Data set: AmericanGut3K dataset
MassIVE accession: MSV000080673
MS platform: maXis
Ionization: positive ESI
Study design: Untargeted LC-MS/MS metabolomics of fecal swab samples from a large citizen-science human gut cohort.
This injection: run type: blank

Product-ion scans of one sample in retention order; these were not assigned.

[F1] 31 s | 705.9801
5 to 30% at m/z 192.883, 269.939, 287.306, 302.939, 309.948, 317.945, 414.952, 418.835, 453.991, 526.199, 582.036, 602.025, 603.036, 644.959, 646.015, 657.970, 665.938, 685.965, 702.380.
over 30% at m/z 644.015, 645.017, 705.981.

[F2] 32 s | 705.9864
up to 5% at m/z 575.971, 577.957, 582.032, 584.841.
5 to 30% at m/z 84.913, 208.962, 282.962, 291.938, 373.962, 391.976, 455.996, 468.887, 545.058, 563.019, 587.323, 588.905, 602.022, 630.712, 646.001, 688.179.
over 30% at m/z 644.013, 705.985.

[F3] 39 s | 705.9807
up to 5% at m/z 90.977, 265.941, 289.931, 309.942, 310.997, 331.957, 421.879, 426.745, 458.961, 482.988, 515.947, 520.717, 562.016, 571.137, 597.968, 602.735, 614.493.
5 to 30% at m/z 582.005, 602.020, 685.965.
over 30% at m/z 644.013, 705.980.

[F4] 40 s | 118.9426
over 30% at m/z 86.945, 94.944, 115.504.

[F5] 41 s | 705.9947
5 to 30% at m/z 86.907, 123.994, 398.065, 418.976, 438.989, 455.993, 560.817, 563.165, 582.013, 602.024, 611.094, 615.372, 622.033, 643.807, 643.929, 645.026, 646.044, 660.392, 665.991, 668.235, 696.363.
over 30% at m/z 644.011.

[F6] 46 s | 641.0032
5 to 30% at m/z 120.973, 206.919, 245.930, 285.932, 428.946, 431.905, 471.665, 495.951, 511.896, 526.034, 528.871, 539.997, 542.852, 552.779, 562.001, 576.803, 593.809, 617.722, 635.991, 637.978.
over 30% at m/z 602.025, 641.005.

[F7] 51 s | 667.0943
up to 5% at m/z 228.908, 285.952.
5 to 30% at m/z 227.926, 245.914, 248.978, 257.023, 274.929, 308.289, 316.928, 351.976, 475.988, 485.792, 540.014, 541.015, 547.007, 558.022, 578.807, 598.028, 616.697, 620.793, 623.029.
over 30% at m/z 622.027.

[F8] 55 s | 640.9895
over 30% at m/z 226.975, 227.925, 246.919, 268.927, 291.010, 331.963, 344.816, 370.867, 399.016, 412.002, 414.954, 455.980, 461.765, 528.818, 539.997, 562.008, 564.016, 602.022, 613.697.

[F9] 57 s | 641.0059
5 to 30% at m/z 329.962, 346.822, 439.976, 498.731, 499.976, 513.846, 526.814, 528.052, 541.962, 546.911, 564.804, 567.051, 596.299, 603.020, 619.893, 637.758, 637.877.
over 30% at m/z 201.968, 395.004, 602.033, 641.002.

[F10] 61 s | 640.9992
5 to 30% at m/z 125.988, 186.961, 241.017, 311.964, 335.162, 419.871, 456.973, 490.072, 537.146, 539.999, 552.898, 568.932, 581.973, 595.272, 622.008, 637.988.
over 30% at m/z 226.916, 254.924, 463.881, 602.025, 602.067, 641.001.

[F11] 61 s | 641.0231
5 to 30% at m/z 419.750, 463.094, 488.917, 497.740, 597.733, 603.018.
over 30% at m/z 236.944, 258.962, 265.946, 280.817, 296.789, 307.960, 313.942, 424.757, 455.969, 503.940, 518.512, 582.014, 599.118, 602.022, 604.945, 633.814.

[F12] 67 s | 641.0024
5 to 30% at m/z 208.962, 260.935, 319.858, 415.973, 416.724, 431.268, 455.997, 471.203, 524.859, 560.757, 586.077, 618.964.
over 30% at m/z 200.976, 312.948, 355.957, 403.956, 580.044, 582.016, 602.023, 605.139, 637.979, 641.005.

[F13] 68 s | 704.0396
5 to 30% at m/z 270.921, 277.996, 343.087, 351.962, 357.203, 391.218, 391.313, 394.963, 413.962, 475.674, 482.827, 504.782, 519.450, 540.797, 582.025, 643.926, 645.003, 656.711, 665.844, 665.993, 685.969.
over 30% at m/z 644.013.

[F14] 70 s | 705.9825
up to 5% at m/z 350.952, 455.961.
5 to 30% at m/z 404.722, 405.934, 416.904, 425.125, 435.897, 443.042, 465.741, 540.006, 562.772, 582.010, 593.966, 602.022, 622.052, 622.787, 643.892, 644.994, 645.039, 650.746.
over 30% at m/z 644.013, 705.978.

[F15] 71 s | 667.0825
5 to 30% at m/z 263.057, 269.929, 270.942, 274.926, 311.950, 332.938, 351.980, 354.927, 373.963, 377.004, 387.323, 409.860, 456.763, 475.990, 478.000, 514.906, 515.204, 540.003, 602.012, 621.867, 623.031.
over 30% at m/z 622.028.

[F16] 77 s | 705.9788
5 to 30% at m/z 259.999, 281.839, 369.128, 393.066, 425.663, 518.036, 519.155, 558.760, 581.074, 597.982, 601.969, 602.022, 603.021, 622.040, 643.886, 645.012, 645.051, 646.043, 659.868, 703.997.
over 30% at m/z 644.011, 705.983.

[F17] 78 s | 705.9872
up to 5% at m/z 533.948.
5 to 30% at m/z 84.907, 332.937, 352.949, 423.910, 432.252, 476.010, 495.221, 504.697, 535.420, 545.325, 576.194, 602.025, 637.972, 638.993, 645.014, 646.021, 656.688, 703.982.
over 30% at m/z 644.013.

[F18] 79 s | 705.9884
5 to 30% at m/z 86.093, 86.906, 180.972, 184.962, 248.980, 324.882, 396.969, 583.009, 596.838, 602.019, 603.015, 611.708, 632.713, 644.550, 645.021, 646.014, 674.348, 677.980, 685.980, 704.021.
over 30% at m/z 644.005, 705.978.

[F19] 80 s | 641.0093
5 to 30% at m/z 147.982, 244.930, 309.770, 311.964, 436.006, 437.738, 443.191, 457.993, 486.831, 519.071, 519.983, 544.739, 571.981, 599.855, 615.098, 619.982, 621.967, 622.040, 637.982.
over 30% at m/z 602.020, 603.026, 641.003.

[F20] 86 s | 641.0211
5 to 30% at m/z 191.954, 261.004, 309.949, 324.877, 393.971, 415.959, 417.357, 523.906, 563.008, 575.724, 581.189, 582.006, 596.336, 600.009, 605.653.
over 30% at m/z 390.379, 436.007, 478.731, 571.818, 579.708, 602.029.

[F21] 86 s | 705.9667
5 to 30% at m/z 85.958, 255.070, 274.935, 291.930, 350.947, 379.978, 518.010, 540.012, 550.673, 572.707, 591.127, 599.951, 602.014, 603.023, 606.406, 632.900, 638.792, 642.801, 643.725, 645.021.
over 30% at m/z 644.014, 705.977.

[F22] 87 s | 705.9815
up to 5% at m/z 540.005, 637.979, 647.969, 657.986.
5 to 30% at m/z 82.942, 286.878, 315.953, 386.979, 534.646, 582.022, 584.035, 584.321, 602.023, 617.987, 642.683, 643.931, 645.014, 650.834, 658.641, 661.834.
over 30% at m/z 644.006, 705.981.

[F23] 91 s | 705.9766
up to 5% at m/z 581.240, 591.100, 666.216.
5 to 30% at m/z 254.922, 281.887, 287.031, 416.827, 497.943, 502.854, 513.858, 518.013, 535.232, 565.189, 602.027, 602.071, 635.735, 643.803, 644.741, 645.015, 646.003, 651.409.
over 30% at m/z 644.010.

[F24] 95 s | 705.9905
up to 5% at m/z 582.014, 646.034, 656.982.
5 to 30% at m/z 84.910, 228.910, 247.936, 351.955, 378.956, 395.960, 396.011, 452.787, 500.263, 543.009, 544.323, 553.965, 591.787, 602.020, 645.010, 685.975, 686.997.
over 30% at m/z 644.011, 705.982.

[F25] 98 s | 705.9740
up to 5% at m/z 368.768, 435.983, 563.691, 599.943, 645.947.
5 to 30% at m/z 246.917, 343.215, 442.711, 513.179, 602.022, 605.634, 611.427, 618.001, 622.031, 622.803, 630.479, 645.018, 654.674, 657.996, 663.349.
over 30% at m/z 644.015, 705.982.

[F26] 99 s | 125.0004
5 to 30% at m/z 102.966, 111.993, 112.960, 120.981.
over 30% at m/z 84.959.

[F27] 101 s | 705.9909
up to 5% at m/z 292.983, 414.952, 542.700, 566.801, 582.006, 622.787, 685.986.
5 to 30% at m/z 254.920, 271.961, 290.185, 496.041, 579.951, 602.016, 645.010, 659.961, 668.016, 687.782.
over 30% at m/z 644.012.

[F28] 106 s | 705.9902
up to 5% at m/z 361.953, 454.867, 455.996, 494.837, 567.083, 582.024.
5 to 30% at m/z 202.068, 250.971, 350.948, 393.963, 518.014, 538.022, 602.021, 604.648, 625.955, 640.854, 643.951, 644.999, 648.699, 667.875, 677.970.
over 30% at m/z 644.008.

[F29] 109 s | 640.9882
5 to 30% at m/z 292.910, 359.240, 505.310, 583.023, 593.733, 603.025, 622.024, 637.960.
over 30% at m/z 360.856, 435.979, 439.982, 470.450, 470.718, 513.873, 575.971, 582.006, 602.028, 617.968, 631.276, 635.469.

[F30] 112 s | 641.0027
5 to 30% at m/z 226.915, 268.922, 316.948, 344.053, 353.963, 414.782, 414.961, 420.926, 480.988, 521.991, 525.938, 557.955, 585.193.
over 30% at m/z 220.939, 247.931, 340.806, 545.846, 602.014, 603.009, 604.053, 641.000.

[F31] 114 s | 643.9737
5 to 30% at m/z 287.945, 289.931, 354.982, 376.957, 383.715, 392.866, 397.986, 551.774, 562.020, 581.993, 582.029, 593.270, 622.928, 637.973, 641.505, 641.995.
over 30% at m/z 415.975, 434.788, 548.514, 602.025, 641.000.

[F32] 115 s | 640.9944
5 to 30% at m/z 204.974, 266.011, 316.849, 341.200, 370.824, 376.867, 455.981, 470.920, 512.694, 556.721, 582.006, 602.990, 603.025, 604.025, 629.726, 637.623.
over 30% at m/z 292.888, 602.006, 602.034, 641.003.

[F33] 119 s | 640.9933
5 to 30% at m/z 286.935, 297.857, 407.470, 458.973, 470.885, 479.982, 518.015, 525.759, 541.822, 557.952, 595.723, 599.953, 600.985, 601.965, 602.011, 603.014, 604.027, 606.689, 611.760, 619.860.
over 30% at m/z 641.000.

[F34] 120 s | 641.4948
5 to 30% at m/z 225.927, 234.984, 247.929, 249.010, 254.976, 289.937, 331.954, 338.995, 373.969, 377.203, 518.007, 542.993, 562.008, 603.016, 617.958.
over 30% at m/z 254.922, 296.951, 317.841, 538.093, 553.008, 602.030, 641.496.

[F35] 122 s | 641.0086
5 to 30% at m/z 154.974, 269.964, 290.861, 349.798, 380.904, 383.412, 393.807, 438.740, 439.987, 444.109, 501.999, 510.180, 515.736, 538.011, 562.011, 571.465, 592.236, 623.215, 638.004.
over 30% at m/z 384.728, 602.025, 641.006.

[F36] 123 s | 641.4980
5 to 30% at m/z 213.022, 248.916, 248.983, 289.937, 295.003, 319.203, 371.962, 455.013, 489.173, 503.937, 518.003, 583.705, 622.010, 639.963.
over 30% at m/z 91.053, 330.906, 419.192, 602.021, 603.017, 605.808, 612.762, 618.713.

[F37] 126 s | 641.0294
over 30% at m/z 144.890, 168.007, 229.922, 230.929, 252.920, 254.945, 271.972, 274.929, 311.995, 318.897, 351.002, 371.014, 521.946, 541.998, 558.016, 562.015, 581.986, 582.017, 593.798, 602.020, 613.969, 629.291.

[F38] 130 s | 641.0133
5 to 30% at m/z 80.949, 156.981, 161.010, 213.042, 258.887, 263.035, 266.961, 285.996, 302.058, 314.922, 319.812, 351.964, 422.997, 519.999, 538.020, 591.931, 593.710, 593.846.
over 30% at m/z 582.016, 598.035, 602.025, 641.007.

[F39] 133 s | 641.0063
5 to 30% at m/z 163.945, 195.903, 228.999, 245.944, 246.910, 286.859, 309.136, 332.899, 361.882, 378.848, 407.839, 412.829, 419.790, 506.843, 529.196, 539.989, 582.037, 595.757, 597.958, 602.020, 622.041.
over 30% at m/z 641.007.

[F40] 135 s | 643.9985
5 to 30% at m/z 242.937, 333.882, 335.933, 352.026, 354.024, 373.964, 445.932, 460.946, 462.038, 472.755, 515.839, 545.796, 560.908, 577.645, 598.879, 602.017, 603.802, 608.073, 637.986, 642.399.
over 30% at m/z 641.000, 641.509.

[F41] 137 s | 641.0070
5 to 30% at m/z 185.021, 185.946, 248.983, 290.935, 293.831, 330.659, 390.186, 393.967, 396.959, 417.977, 455.995, 470.288, 495.161, 499.999, 538.003, 540.002, 542.004, 542.076, 570.826, 582.013.
over 30% at m/z 602.009, 641.006.

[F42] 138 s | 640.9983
5 to 30% at m/z 204.931, 226.907, 297.913, 317.995, 391.926, 501.975, 565.027, 583.014, 593.789.
over 30% at m/z 138.935, 204.977, 227.932, 256.889, 286.997, 327.992, 384.976, 445.014, 457.920, 498.011, 515.156, 540.010, 602.019.

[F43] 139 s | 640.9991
5 to 30% at m/z 240.974, 274.941, 348.832, 352.961, 355.949, 388.770, 451.444, 453.991, 473.025, 502.000, 505.050, 538.012, 559.451, 616.103, 633.038, 633.948, 637.979.
over 30% at m/z 379.005, 454.102, 602.016, 622.056, 641.001.

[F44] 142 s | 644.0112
up to 5% at m/z 85.074, 225.013, 247.924, 269.937, 415.041, 496.894, 513.832, 525.216, 546.908, 583.010, 583.746, 583.813, 593.099, 632.051, 640.996.
5 to 30% at m/z 309.952, 455.992, 544.726, 582.010, 602.025, 641.492.
over 30% at m/z 644.011.

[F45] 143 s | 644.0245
5 to 30% at m/z 254.925, 311.225, 316.940, 332.931, 400.847, 404.177, 460.962, 499.988, 516.829, 517.991, 519.019, 540.031, 541.910, 552.690, 580.726, 599.949, 640.799, 641.449, 641.513, 642.006.
over 30% at m/z 602.022, 641.002.

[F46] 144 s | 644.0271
5 to 30% at m/z 310.995, 361.777, 383.889, 411.069, 425.926, 440.003, 476.443, 478.530, 489.947, 496.803, 515.147, 571.022, 573.284, 586.909, 596.928, 604.850, 634.847, 640.332, 641.510, 642.518.
over 30% at m/z 602.014, 641.004.

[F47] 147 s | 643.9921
5 to 30% at m/z 186.965, 254.920, 288.159, 332.935, 389.359, 432.969, 487.990, 518.004, 539.015, 541.021, 562.811, 563.001, 565.961, 588.279, 602.028, 603.003, 622.990, 641.502.
over 30% at m/z 357.204, 622.042, 641.001, 642.015.

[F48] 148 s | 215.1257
5 to 30% at m/z 84.957, 130.932, 147.950, 155.035, 161.979, 169.934, 172.954.
over 30% at m/z 215.124.

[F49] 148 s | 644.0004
up to 5% at m/z 162.963, 166.088, 227.926, 272.882, 350.943, 389.141, 451.701, 473.682, 549.318, 585.495, 601.844, 642.135.
5 to 30% at m/z 269.949, 381.875, 428.384, 437.045, 572.788, 602.022, 603.038, 641.002, 641.506.
over 30% at m/z 644.006.

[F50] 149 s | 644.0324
5 to 30% at m/z 128.063, 214.971, 266.921, 267.185, 290.918, 330.190, 342.250, 345.066, 371.966, 406.851, 455.991, 459.972, 475.995, 484.977, 520.010, 522.011, 522.053, 541.993, 602.011, 641.487, 641.991.
over 30% at m/z 641.008.

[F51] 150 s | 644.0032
up to 5% at m/z 230.997, 269.991, 292.926, 309.269, 359.239, 437.847, 561.970, 622.023, 638.972.
5 to 30% at m/z 152.112, 227.926, 336.973, 526.919, 547.058, 562.011, 627.317, 637.977, 640.988, 641.043, 641.499.
over 30% at m/z 602.019, 644.009.

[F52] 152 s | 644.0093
5 to 30% at m/z 168.970, 185.003, 206.971, 228.065, 250.938, 363.195, 373.966, 475.093, 501.987, 522.009, 541.989, 582.018, 585.190, 598.884, 602.030, 603.028, 619.976, 640.973, 641.012, 641.479, 641.999.
over 30% at m/z 644.011.

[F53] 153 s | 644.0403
5 to 30% at m/z 206.975, 251.948, 264.904, 290.008, 310.998, 359.071, 370.826, 373.967, 387.868, 469.980, 522.009, 528.838, 534.860, 539.012, 565.443, 603.060, 642.012.
over 30% at m/z 602.015, 622.039, 641.002, 641.460, 641.505.

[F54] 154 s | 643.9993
5 to 30% at m/z 252.938, 289.939, 324.768, 338.766, 348.830, 353.967, 373.381, 437.856, 442.321, 460.382, 476.788, 477.988, 480.999, 518.019, 567.937, 598.932, 600.926, 603.032, 603.129.
over 30% at m/z 602.027, 641.007, 641.511.

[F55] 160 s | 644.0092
up to 5% at m/z 191.955, 247.932, 263.931, 311.943, 376.809, 377.226, 427.097, 456.975, 490.674, 508.201, 530.859, 582.016, 623.071, 632.726, 641.974.
5 to 30% at m/z 232.986, 498.672, 602.011, 611.313, 641.006, 641.504.
over 30% at m/z 644.010.

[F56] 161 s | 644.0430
5 to 30% at m/z 212.912, 226.919, 230.029, 277.799, 329.967, 336.857, 370.954, 455.978, 457.960, 604.066.
over 30% at m/z 247.996, 291.891, 371.968, 562.650, 590.394, 592.945, 602.029, 602.066, 603.021, 622.030, 640.981, 641.503.

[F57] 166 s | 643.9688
5 to 30% at m/z 189.206, 200.897, 206.971, 221.858, 246.920, 357.240, 364.979, 431.469, 464.688, 481.125, 518.019, 522.774, 523.990, 581.495, 592.474, 603.034, 641.227.
over 30% at m/z 244.092, 272.930, 602.017, 641.003, 642.008.

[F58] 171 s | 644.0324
5 to 30% at m/z 191.964, 322.743, 332.997, 462.481, 491.706, 504.922, 522.928, 622.021, 641.279, 641.432.
over 30% at m/z 252.928, 290.929, 441.807, 488.828, 501.069, 557.944, 602.012, 623.048, 637.390, 640.994, 641.503, 642.510.

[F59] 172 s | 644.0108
up to 5% at m/z 173.016, 268.945, 351.960, 353.948, 356.892, 366.349, 393.969, 442.718, 499.961, 511.424, 511.983, 522.992, 523.925, 537.012, 551.050, 584.389, 601.947, 637.804, 641.509.
5 to 30% at m/z 602.021, 641.007.
over 30% at m/z 644.010.

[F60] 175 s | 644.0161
5 to 30% at m/z 165.105, 232.993, 290.923, 292.914, 373.967, 452.440, 475.471, 519.074, 576.034, 583.034, 597.977, 599.961, 602.024, 604.486, 611.707, 615.353, 622.022, 637.971, 641.004, 641.499, 641.712.
over 30% at m/z 644.011.

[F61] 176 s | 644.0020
up to 5% at m/z 129.069, 405.467, 411.090, 437.982, 446.808, 455.980, 457.917, 466.928, 622.018, 641.512.
5 to 30% at m/z 237.083, 248.978, 288.877, 316.940, 447.965, 542.007, 561.955, 571.969, 602.058, 609.515, 641.007.
over 30% at m/z 644.010.

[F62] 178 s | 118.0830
5 to 30% at m/z 76.932, 115.050.
over 30% at m/z 118.086.

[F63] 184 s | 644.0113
up to 5% at m/z 188.006, 292.821, 295.020, 302.086, 326.956, 330.028, 333.883, 335.783, 374.976, 440.346, 468.945, 579.894, 636.913.
5 to 30% at m/z 160.960, 234.897, 569.953, 602.020, 603.056, 625.868, 641.505.
over 30% at m/z 641.010, 644.010.
